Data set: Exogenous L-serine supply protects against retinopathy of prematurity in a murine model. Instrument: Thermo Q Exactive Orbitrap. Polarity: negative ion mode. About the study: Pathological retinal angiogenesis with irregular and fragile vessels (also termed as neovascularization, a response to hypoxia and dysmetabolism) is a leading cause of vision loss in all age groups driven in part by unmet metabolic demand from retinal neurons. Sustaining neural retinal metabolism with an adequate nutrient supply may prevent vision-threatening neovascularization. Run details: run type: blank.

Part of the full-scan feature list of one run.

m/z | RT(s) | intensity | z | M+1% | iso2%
163.0690 | 52 | 2.1e4 | - | - | -
271.0937 | 52 | 1.7e4 | - | - | -
83.0103 | 52 | 1.5e4 | - | - | -
91.0132 | 52 | 9.2e3 | - | - | -
154.0395 | 54 | 1.3e4 | - | - | -
94.9627 | 56 | 2.4e4 | - | - | -
254.2194 | 56 | 1.3e4 | - | - | -
221.1029 | 56 | 1.3e4 | - | - | -
209.0567 | 56 | 1.0e4 | - | - | -
171.0296 | 56 | 1.0e4 | - | - | -
85.0030 | 57 | 1.9e4 | - | - | -
93.0193 | 57 | 1.7e4 | - | - | -
258.1096 | 57 | 1.5e4 | - | - | -
280.0940 | 57 | 1.4e4 | - | - | -
191.1062 | 57 | 1.3e4 | - | - | -
198.0407 | 57 | 1.2e4 | - | - | -
206.1033 | 57 | 1.2e4 | - | - | -
217.0828 | 58 | 3.7e4 | - | - | -
144.0426 | 58 | 2.9e4 | - | - | -
145.0585 | 58 | 2.0e4 | - | - | -
91.0445 | 58 | 1.1e4 | - | - | -
155.0446 | 58 | 1.0e4 | - | - | -
178.0800 | 60 | 2.2e4 | - | - | -
178.0970 | 60 | 1.6e4 | - | - | -
111.0378 | 60 | 1.6e4 | - | - | -
161.0535 | 60 | 1.5e4 | - | - | -
82.0478 | 60 | 1.3e4 | - | - | -
906.1361 | 60 | 1.1e4 | - | - | -
209.0818 | 60 | 1.1e4 | - | - | -
291.1099 | 60 | 1.0e4 | - | - | -
232.1190 | 61 | 1.7e4 | - | - | -
279.1100 | 61 | 1.6e4 | - | - | -
254.0784 | 61 | 1.4e4 | - | - | -
108.0463 | 61 | 1.3e4 | - | - | -
143.0810 | 62 | 1.9e4 | - | - | -
69.9201 | 62 | 1.3e4 | - | - | -
229.1082 | 62 | 1.1e4 | - | - | -
155.9454 | 64 | 3.4e4 | - | - | -
485.1324 | 64 | 2.8e4 | - | - | -
114.0546 | 64 | 1.4e4 | - | - | -
327.1895 | 64 | 1.4e4 | - | - | -
72.0078 | 64 | 1.4e4 | - | - | -
100.9843 | 64 | 9.1e3 | - | - | -
234.9309 | 64 | 8.3e3 | - | - | -
196.9706 | 65 | 1.3e4 | - | - | -
258.9199 | 65 | 1.3e4 | - | - | -
210.9124 | 65 | 1.2e4 | - | - | -
209.0567 | 65 | 1.2e4 | - | - | -
337.1831 | 65 | 1.2e4 | - | - | -
117.0273 | 65 | 1.2e4 | - | - | -
244.1019 | 65 | 8.9e3 | - | - | -
185.0692 | 66 | 2.1e4 | - | - | -
259.0936 | 66 | 2.0e4 | - | - | -
202.1083 | 66 | 1.7e4 | - | - | -
229.0717 | 66 | 1.0e4 | - | - | -
176.0643 | 68 | 2.4e4 | - | - | -
83.0374 | 68 | 1.9e4 | - | - | -
156.0300 | 68 | 1.7e4 | - | - | -
117.9272 | 68 | 1.6e4 | - | - | -
93.0192 | 68 | 1.5e4 | - | - | -
82.9528 | 68 | 1.3e4 | - | - | -
205.0910 | 68 | 1.2e4 | - | - | -
203.1036 | 68 | 9.1e3 | - | - | -
125.0705 | 69 | 3.0e4 | - | - | -
244.1191 | 69 | 1.8e4 | - | - | -
100.6835 | 69 | 1.5e4 | - | - | -
188.0644 | 69 | 1.5e4 | - | - | -
462.3175 | 69 | 1.5e4 | - | - | -
78.3557 | 69 | 1.4e4 | - | - | -
226.5394 | 69 | 9.9e3 | - | - | -
69.8932 | 69 | 9.9e3 | - | - | -
268.0939 | 70 | 2.3e4 | - | - | -
217.1080 | 70 | 1.8e4 | - | - | -
188.0814 | 71 | 3.2e4 | - | - | -
249.0881 | 71 | 2.9e4 | - | - | -
353.9632 | 71 | 1.8e4 | - | - | -
129.0317 | 71 | 1.7e4 | - | - | -
203.8330 | 71 | 1.6e4 | - | - | -
575.0195 | 71 | 1.6e4 | - | - | -
294.1097 | 71 | 1.5e4 | - | - | -
153.0291 | 71 | 1.5e4 | - | - | -
308.1253 | 71 | 1.2e4 | - | - | -
277.0004 | 71 | 1.1e4 | - | - | -
78.3879 | 71 | 1.1e4 | - | - | -
235.9522 | 71 | 1.1e4 | - | - | -
163.0499 | 71 | 1.1e4 | - | - | -
299.1474 | 73 | 2.3e4 | - | - | -
78.3866 | 73 | 2.0e4 | - | - | -
221.9406 | 73 | 1.8e4 | - | - | -
258.1096 | 73 | 1.5e4 | - | - | -
127.8958 | 73 | 1.4e4 | - | - | -
257.0779 | 73 | 1.3e4 | - | - | -
80.0241 | 73 | 1.1e4 | - | - | -
192.0511 | 73 | 1.0e4 | - | - | -
134.8633 | 74 | 1.5e4 | - | - | -
219.0985 | 74 | 1.3e4 | - | - | -
135.0378 | 75 | 2.3e4 | - | - | -
185.0566 | 75 | 2.1e4 | - | - | -
144.0188 | 75 | 1.9e4 | - | - | -
154.0606 | 77 | 2.9e4 | - | - | -
96.0441 | 77 | 2.6e4 | - | - | -
162.0406 | 77 | 1.7e4 | - | - | -
132.0287 | 77 | 1.6e4 | - | - | -
103.0288 | 77 | 1.6e4 | - | - | -
276.0990 | 77 | 1.5e4 | - | - | -
148.0865 | 77 | 1.3e4 | - | - | -
97.0506 | 77 | 1.3e4 | - | - | -
265.1192 | 77 | 1.2e4 | - | - | -
120.0427 | 78 | 2.8e4 | - | - | -
173.0647 | 78 | 2.4e4 | - | - | -
129.0906 | 78 | 1.6e4 | - | - | -
194.0667 | 78 | 1.5e4 | - | - | -
233.1030 | 78 | 1.3e4 | - | - | -
242.0782 | 78 | 1.1e4 | - | - | -
95.0602 | 79 | 3.7e4 | - | - | -
336.8971 | 79 | 3.0e4 | - | - | -
192.0875 | 79 | 2.8e4 | - | - | -
214.8313 | 79 | 1.7e4 | - | - | -
574.9953 | 79 | 1.5e4 | - | - | -
69.8926 | 79 | 8.6e3 | - | - | -
258.0983 | 81 | 1.6e4 | - | - | -
78.3558 | 81 | 1.2e4 | - | - | -
112.0137 | 81 | 9.3e3 | - | - | -
139.0610 | 82 | 3.0e4 | - | - | -
234.0983 | 82 | 2.2e4 | - | - | -
257.2385 | 82 | 2.0e4 | - | - | -
178.9822 | 82 | 1.9e4 | - | - | -
100.6830 | 82 | 1.7e4 | - | - | -
115.5801 | 82 | 1.7e4 | - | - | -
203.8328 | 82 | 1.5e4 | - | - | -
273.1093 | 82 | 1.5e4 | - | - | -
187.2207 | 82 | 1.4e4 | - | - | -
124.0058 | 82 | 1.3e4 | - | - | -
684.2843 | 82 | 1.2e4 | - | - | -
204.9332 | 82 | 1.1e4 | - | - | -
489.9330 | 82 | 1.1e4 | - | - | -
106.0033 | 82 | 1.0e4 | - | - | -
134.9715 | 85 | 1.2e4 | - | - | -
255.1579 | 85 | 8.9e3 | - | - | -
77.9683 | 86 | 3.3e4 | - | - | -
263.1038 | 86 | 1.6e4 | - | - | -
209.0565 | 86 | 1.4e4 | - | - | -
313.1739 | 86 | 1.3e4 | - | - | -
166.0970 | 86 | 1.3e4 | - | - | -
132.0315 | 87 | 1.1e4 | - | - | -
264.0990 | 89 | 3.6e4 | - | - | -
267.0987 | 89 | 2.6e4 | - | - | -
141.0191 | 89 | 2.4e4 | - | - | -
230.0670 | 89 | 2.3e4 | - | - | -
254.1147 | 89 | 2.3e4 | - | - | -
190.0800 | 89 | 2.3e4 | - | - | -
281.1143 | 89 | 1.8e4 | - | - | -
204.0512 | 89 | 1.7e4 | - | - | -
145.0389 | 89 | 1.6e4 | - | - | -
236.0927 | 89 | 1.4e4 | - | - | -
245.0778 | 89 | 1.4e4 | - | - | -
231.0872 | 89 | 1.3e4 | - | - | -
83.0431 | 89 | 1.2e4 | - | - | -
108.0270 | 89 | 1.1e4 | - | - | -
684.3162 | 89 | 1.1e4 | - | - | -
178.0719 | 90 | 3.5e4 | - | - | -
160.0694 | 90 | 3.4e4 | - | - | -
149.0817 | 90 | 2.8e4 | - | - | -
96.0315 | 90 | 2.8e4 | - | - | -
206.0668 | 90 | 2.6e4 | - | - | -
227.0673 | 90 | 2.4e4 | - | - | -
105.0318 | 90 | 2.2e4 | - | - | -
199.0974 | 90 | 2.1e4 | - | - | -
254.1035 | 90 | 2.0e4 | - | - | -
83.0376 | 90 | 1.7e4 | - | - | -
327.1892 | 90 | 1.5e4 | - | - | -
148.0865 | 90 | 1.3e4 | - | - | -
575.0150 | 90 | 1.3e4 | - | - | -
202.0800 | 90 | 1.2e4 | - | - | -
141.0654 | 92 | 2.7e4 | - | - | -
111.0379 | 92 | 1.8e4 | - | - | -
183.0298 | 92 | 1.3e4 | - | - | -
91.0127 | 92 | 1.0e4 | - | - | -
167.0559 | 93 | 2.4e4 | - | - | -
78.3866 | 93 | 2.1e4 | - | - | -
156.9426 | 93 | 2.0e4 | - | - | -
69.9191 | 93 | 1.8e4 | - | - | -
99.0550 | 93 | 1.7e4 | - | - | -
134.8633 | 93 | 1.7e4 | - | - | -
100.6828 | 93 | 1.5e4 | - | - | -
629.2664 | 93 | 1.4e4 | - | - | -
221.1030 | 93 | 1.4e4 | - | - | -
112.9842 | 93 | 1.1e4 | - | - | -
171.0298 | 93 | 1.1e4 | - | - | -
260.1140 | 93 | 9.0e3 | - | - | -
150.9963 | 94 | 1.5e4 | - | - | -
309.1518 | 94 | 1.2e4 | - | - | -
277.0005 | 94 | 9.6e3 | - | - | -
906.1336 | 97 | 1.3e4 | - | - | -
305.1256 | 97 | 1.2e4 | - | - | -
323.1672 | 97 | 1.2e4 | - | - | -
128.0338 | 97 | 1.1e4 | - | - | -
190.0970 | 97 | 9.9e3 | - | - | -
270.1096 | 101 | 2.9e4 | - | - | -
144.0188 | 101 | 1.7e4 | - | - | -
